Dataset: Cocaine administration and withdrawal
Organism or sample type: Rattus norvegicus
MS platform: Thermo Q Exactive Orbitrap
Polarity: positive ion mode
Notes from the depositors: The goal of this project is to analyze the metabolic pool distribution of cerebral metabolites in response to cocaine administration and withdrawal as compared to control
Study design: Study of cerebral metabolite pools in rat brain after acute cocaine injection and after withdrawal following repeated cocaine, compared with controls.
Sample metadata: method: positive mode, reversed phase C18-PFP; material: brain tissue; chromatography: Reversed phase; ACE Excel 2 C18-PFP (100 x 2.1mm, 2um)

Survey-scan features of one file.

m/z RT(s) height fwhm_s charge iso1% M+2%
891.0 173 2.4e4 3 - - -
602.1 173 1.1e5 2 1 30 -
760.4 173 8.1e4 3 - - -
314.2 173 7.4e4 2 - - -
546.8 173 7.0e4 2 - - -
643.3 173 4.4e4 3 1 64 -
251.2 173 3.9e4 2 - - -
278.1 173 3.6e4 2 - - -
659.3 173 3.4e4 7 - - -
127.2 173 3.3e4 45 - - -
651.1 173 3.0e4 3 - - -
728.7 173 2.7e4 4 - - -
451.1 173 2.7e4 2 - - -
863.8 173 2.5e4 2 - - -
472.1 173 2.4e4 5 - - -
635.8 173 2.4e4 3 - - -
790.1 174 1.0e5 3 - - -
467.5 174 8.4e4 1 - - -
474.1 174 6.3e4 3 - - -
401.6 174 5.1e4 7 - - -
695.3 174 4.5e4 2 - - -
889.6 174 4.1e4 2 - - -
636.5 174 3.8e4 3 - - -
241.2 174 3.5e4 2 - - -
780.8 174 3.4e4 3 1 53 -
941.1 174 3.4e4 2 - - -
700.8 174 3.3e4 3 - - -
574.8 174 3.1e4 4 1 47 -
535.1 174 2.8e4 3 - - -
712.8 174 2.7e4 3 - - -
560.5 174 2.7e4 3 - - -
857.2 174 2.6e4 3 - - -
703.8 174 2.4e4 1 - - -
468.6 174 5.3e4 2 - - -
624.9 174 4.5e4 3 1 39 -
642.8 174 3.7e4 5 - - -
999.7 174 3.6e4 7 - - -
627.3 174 3.2e4 2 - - -
670.4 174 2.9e4 2 - - -
418.3 174 2.4e4 3 - - -
793.2 175 7.2e4 3 - - -
699.8 175 3.0e4 5 - - -
852.2 175 2.9e4 2 - - -
327.2 175 2.9e4 2 - - -
646.0 175 2.5e4 4 - - -
617.1 175 5.3e4 3 - - -
837.7 175 4.0e4 2 - - -
768.2 175 3.6e4 5 1 75 -
670.0 175 3.5e4 3 - - -
650.0 175 3.4e4 7 - - -
830.7 175 2.8e4 2 - - -
682.0 175 2.8e4 9 - - -
535.9 175 2.7e4 3 - - -
658.4 175 2.6e4 4 - - -
773.4 175 2.6e4 11 - - -
678.3 175 2.5e4 8 - - -
557.6 175 2.5e4 3 - - -
567.3 175 7.7e4 3 - - -
831.7 175 2.7e4 4 - - -
545.9 176 7.8e4 3 - - -
567.0 176 6.1e4 3 - - -
900.3 176 3.8e4 4 - - -
614.9 176 3.8e4 4 - - -
749.6 176 3.6e4 5 - - -
724.3 176 3.2e4 2 - - -
584.4 176 3.0e4 5 - - -
917.8 176 2.9e4 3 - - -
820.1 176 2.4e4 5 - - -
855.4 176 1.1e5 2 1 27 -
513.8 176 7.5e4 4 - - -
755.7 176 6.2e4 3 1 53 -
614.3 176 4.3e4 4 - - -
748.3 176 3.1e4 4 - - -
918.6 176 3.0e4 5 - - -
371.1 176 2.9e4 7 - - -
411.8 176 2.9e4 3 - - -
275.4 176 2.5e4 2 - - -
529.7 176 2.5e4 3 - - -
866.0 176 2.4e4 2 - - -
487.9 177 6.1e4 2 - - -
277.3 177 4.9e4 2 - - -
776.6 177 4.7e4 5 - - -
413.9 177 4.2e4 2 - - -
935.8 177 3.8e4 4 1 48 29
861.9 177 3.4e4 4 - - -
300.2 177 3.2e4 2 - - -
303.5 177 3.0e4 2 - - -
856.8 177 2.9e4 3 - - -
412.9 177 2.7e4 2 - - -
985.4 177 2.6e4 2 - - -
778.7 177 2.4e4 5 - - -
198.2 177 1.1e5 5 - - -
438.9 177 1.1e5 1 - - -
783.6 177 3.1e4 4 1 51 -
882.5 177 3.0e4 2 - - -
705.5 177 2.7e4 2 - - -
903.7 177 2.7e4 3 - - -
953.9 177 2.7e4 3 - - -
952.8 177 2.5e4 2 - - -
740.0 177 2.5e4 4 - - -
195.3 177 1.2e5 2 - - -
585.4 177 9.2e4 2 - - -
647.4 177 7.6e4 3 1 45 -
746.1 177 7.4e4 3 - - -
212.9 177 6.9e4 2 - - -
236.1 177 5.0e4 2 - - -
615.2 177 4.3e4 4 - - -
214.0 177 4.1e4 2 - - -
780.2 177 3.5e4 2 - - -
658.0 177 3.4e4 5 - - -
588.4 177 3.2e4 2 - - -
923.7 177 2.7e4 4 - - -
724.9 177 2.6e4 5 - - -
142.2 178 1.1e5 2 - - -
647.7 178 9.0e4 3 - - -
437.3 178 5.9e4 2 - - -
415.2 178 4.7e4 2 1 31 -
184.2 178 4.6e4 3 - - -
659.9 178 4.4e4 3 - - -
588.0 178 3.9e4 4 - - -
690.1 178 3.4e4 4 - - -
930.2 178 3.2e4 2 - - -
722.5 178 3.0e4 3 - - -
716.5 178 2.6e4 3 - - -
677.0 178 2.5e4 3 - - -
663.6 178 4.9e4 4 1 48 -
775.6 178 4.8e4 6 - - -
745.5 178 4.4e4 3 - - -
734.5 178 4.3e4 2 - - -
613.5 178 4.2e4 5 - - -
697.2 178 4.1e4 4 - - -
605.4 178 4.0e4 4 - - -
747.7 178 4.0e4 5 - - -
585.8 178 3.7e4 5 - - -
884.7 178 3.5e4 2 - - -
682.3 178 3.4e4 4 - - -
644.5 178 3.2e4 3 - - -
545.2 178 2.9e4 5 - - -
601.1 178 2.7e4 6 - - -
715.8 178 2.6e4 4 - - -
817.0 178 2.5e4 7 - - -
994.5 178 2.4e4 3 - - -
666.6 179 9.2e4 3 - - -
445.2 179 7.8e4 3 1 33 -
612.8 179 6.4e4 5 - - -
95.1 179 6.1e4 2 - - -
511.0 179 4.3e4 2 - - -
616.0 179 3.5e4 6 - - -
695.7 179 3.2e4 6 - - -
871.1 179 3.1e4 3 - - -
602.1 179 3.0e4 2 - - -
610.0 179 2.9e4 6 - - -
543.2 179 2.7e4 2 - - -
657.0 179 2.5e4 5 - - -
805.8 179 2.5e4 2 - - -
596.4 179 1.1e5 2 - - -
810.7 179 1.1e5 2 - - -
444.7 179 1.0e5 4 - - -
233.2 179 7.1e4 2 - - -
729.6 179 6.8e4 3 - - -
250.0 179 4.1e4 2 - - -
911.9 179 4.1e4 3 - - -
774.5 179 3.7e4 4 - - -
538.6 179 3.6e4 4 - - -
809.9 179 3.2e4 4 - - -
995.4 179 2.9e4 2 - - -
696.1 179 2.5e4 5 - - -
671.2 179 2.4e4 1 - - -
875.8 179 2.4e4 4 - - -
210.0 179 6.0e4 20 - - -
850.7 179 5.0e4 2 1 62 -
633.9 179 3.8e4 3 - - -
640.1 179 3.7e4 4 - - -
926.5 179 2.8e4 5 - - -
546.9 179 2.6e4 4 - - -
844.9 179 2.5e4 5 - - -
693.5 179 2.4e4 10 - - -
632.7 180 4.7e4 4 - - -
809.0 180 3.2e4 4 - - -
812.1 180 3.1e4 4 - - -
668.3 180 2.4e4 2 - - -
472.1 180 2.4e4 4 - - -
352.3 181 1.0e5 2 - - -
477.0 181 9.4e4 3 1 17 -
559.7 181 9.2e4 3 - - -
531.8 181 5.3e4 3 - - -
243.2 181 4.4e4 2 - - -
839.4 181 4.2e4 5 1 26 -
841.7 181 4.1e4 2 1 72 -
162.1 181 4.0e4 11 - - -
262.1 181 3.8e4 3 - - -
611.3 181 3.7e4 3 1 59 -
597.5 181 3.1e4 7 - - -
800.6 181 2.5e4 6 - - -
705.9 181 2.4e4 3 - - -
279.2 181 9.4e4 2 - - -
786.4 181 8.7e4 3 - - -
280.2 181 8.0e4 2 1 28 17
617.9 181 6.4e4 4 - - -
607.4 181 6.4e4 4 - - -
